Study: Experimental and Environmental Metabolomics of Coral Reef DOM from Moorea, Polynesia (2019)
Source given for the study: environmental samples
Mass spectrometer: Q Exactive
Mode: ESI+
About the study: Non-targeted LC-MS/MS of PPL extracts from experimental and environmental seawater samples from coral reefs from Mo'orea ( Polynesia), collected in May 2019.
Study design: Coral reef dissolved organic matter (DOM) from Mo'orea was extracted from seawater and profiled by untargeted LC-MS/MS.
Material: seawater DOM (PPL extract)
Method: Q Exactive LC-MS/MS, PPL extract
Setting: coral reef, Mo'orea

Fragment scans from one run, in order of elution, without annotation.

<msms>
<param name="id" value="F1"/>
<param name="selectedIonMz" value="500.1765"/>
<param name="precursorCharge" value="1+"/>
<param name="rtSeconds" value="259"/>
<x>295.1335 299.1287 313.1067 313.1437 327.1233 331.1185 337.1429 341.1383 345.1353 355.1154 355.1550 359.1117 359.1499 373.1265 383.1496 401.1128 401.1663 405.1139 419.1262 419.1743 429.1143 429.1591 437.1408 447.1240 447.1756 465.1249 465.1803 483.1866</x>
<intensity>34 33 36 32 38 34 34 41 35 46 43 39 35 48 52 52 77 37 93 57 36 60 65 79 100 90 85 40</intensity>
</msms>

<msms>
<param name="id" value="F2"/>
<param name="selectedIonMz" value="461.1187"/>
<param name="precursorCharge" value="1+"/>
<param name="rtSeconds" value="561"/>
<x>81.0701 91.0545 93.0699 95.0494 95.0857 105.0699 107.0856 109.0648 109.1012 111.0802 119.0856 121.1014 123.0807 133.1014 135.0806 137.0965 145.1012 147.1172 149.0965 157.1013 159.1169 161.0964 163.1124 171.1172 175.1119 175.1491 255.1749 461.1184</x>
<intensity>33 27 31 21 49 29 47 36 29 29 35 26 22 35 29 28 28 26 27 23 26 25 25 20 27 33 21 100</intensity>
</msms>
